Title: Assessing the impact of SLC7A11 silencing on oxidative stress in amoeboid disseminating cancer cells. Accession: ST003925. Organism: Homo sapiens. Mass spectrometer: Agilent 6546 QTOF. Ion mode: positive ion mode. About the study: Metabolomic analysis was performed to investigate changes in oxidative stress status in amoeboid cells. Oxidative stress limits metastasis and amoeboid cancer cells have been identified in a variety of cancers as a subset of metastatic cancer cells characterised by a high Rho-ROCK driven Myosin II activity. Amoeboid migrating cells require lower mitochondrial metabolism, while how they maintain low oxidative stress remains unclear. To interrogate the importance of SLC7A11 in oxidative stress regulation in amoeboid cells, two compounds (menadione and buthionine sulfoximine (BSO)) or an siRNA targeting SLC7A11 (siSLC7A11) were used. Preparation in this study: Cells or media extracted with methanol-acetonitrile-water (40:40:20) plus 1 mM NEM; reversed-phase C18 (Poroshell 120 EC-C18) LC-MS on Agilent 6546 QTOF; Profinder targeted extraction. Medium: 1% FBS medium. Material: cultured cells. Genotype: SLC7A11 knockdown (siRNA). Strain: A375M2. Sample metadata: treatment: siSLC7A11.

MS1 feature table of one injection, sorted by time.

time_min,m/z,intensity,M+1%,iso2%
9.64,669.487,2.5e4,53,-
9.64,267.078,2.3e4,21,-
9.64,455.156,1.9e4,26,-
9.64,794.071,1.7e4,36,19
9.64,255.095,1.6e4,-,-
9.64,1137.338,1.5e4,60,-
9.64,290.580,1.1e4,28,-
9.64,275.566,9.0e3,42,-
9.64,113.005,7.4e3,-,-
9.64,1116.359,7.2e3,62,-
9.64,272.184,6.9e3,-,-
9.64,618.111,6.5e3,-,-
9.64,311.155,6.3e3,-,-
9.64,540.173,5.5e3,-,-
9.65,261.089,1.3e4,-,-
9.65,474.193,1.3e4,-,-
9.65,277.078,1.3e4,-,-
9.65,970.033,9.9e3,42,44
9.65,624.128,7.7e3,-,-
9.65,992.014,6.7e3,42,-
9.65,633.462,5.5e3,-,-
9.67,386.550,8.0e3,-,-
9.67,317.543,6.5e3,-,-
9.69,147.091,2.0e4,-,-
9.69,266.137,6.2e3,-,-
9.70,451.212,1.3e4,31,-
9.70,283.071,1.1e4,-,-
9.70,699.401,6.1e3,-,-
9.74,198.939,2.0e4,-,-
9.74,118.122,9.0e3,-,-
9.74,136.930,8.2e3,-,-
9.74,171.112,8.0e3,-,-
9.75,251.101,1.2e4,-,-
9.75,476.303,1.1e4,-,-
9.75,246.168,8.8e3,-,-
9.75,326.115,6.5e3,-,-
9.77,429.141,1.3e4,27,-
9.77,102.090,7.7e3,-,-
9.77,127.072,6.0e3,-,-
9.80,239.965,1.0e4,-,-
9.80,282.891,7.8e3,-,-
9.80,213.072,5.7e3,-,-
9.80,233.890,5.5e3,-,-
9.82,376.891,9.4e3,-,-
9.82,212.088,6.2e3,-,-
9.84,215.124,2.7e4,13,-
9.84,246.933,1.4e4,-,-
9.84,619.410,8.6e3,-,-
9.84,604.789,7.5e3,-,-
9.84,118.927,7.1e3,-,-
9.84,264.897,5.7e3,-,-
9.85,117.930,1.3e4,-,-
9.85,140.949,1.1e4,-,-
9.85,109.942,7.3e3,-,-
9.87,180.929,1.8e4,19,-
9.87,396.888,6.1e3,-,-
9.89,171.098,2.5e4,-,-
9.89,495.238,1.4e4,-,-
9.89,110.008,6.0e3,-,-
9.90,300.215,1.5e4,-,-
9.90,269.111,1.1e4,-,-
9.92,343.128,6.6e3,-,-
9.94,520.329,1.1e4,-,-
9.94,126.936,9.6e3,-,-
9.94,996.596,6.3e3,-,-
9.94,498.799,5.8e3,82,-
9.94,239.123,5.6e3,-,-
9.95,334.220,1.3e4,-,-
9.95,416.226,6.5e3,-,-
9.99,288.179,1.4e4,-,-
9.99,196.916,1.3e4,-,-
9.99,609.305,7.6e3,-,-
9.99,118.946,7.1e3,-,-
9.99,302.890,6.4e3,-,-
10.00,410.816,6.4e3,-,-
10.02,370.158,1.1e4,-,-
10.02,195.111,8.7e3,-,-
10.02,394.852,5.6e3,-,-
10.02,648.755,5.3e3,-,-
10.04,202.085,9.9e3,-,-
10.05,218.938,1.2e4,-,-
10.05,133.031,9.4e3,-,-
10.05,732.494,8.7e3,-,-
10.05,1263.205,7.2e3,-,-
10.05,1263.088,7.1e3,106,-
10.07,295.124,2.2e4,-,-
10.07,539.263,1.2e4,-,-
10.07,186.057,7.9e3,-,-
10.07,1263.335,7.9e3,-,-
10.07,1122.853,6.6e3,103,-
10.07,1123.073,6.2e3,-,-
10.09,564.354,1.1e4,-,-
10.10,374.914,6.5e3,-,-
10.10,200.928,5.9e3,-,-
10.10,267.119,5.4e3,-,-
10.12,453.341,9.9e3,-,-
10.14,290.194,2.6e4,-,-
10.14,101.070,2.1e4,-,-
10.14,229.153,1.8e4,-,-
10.14,115.086,1.5e4,-,-
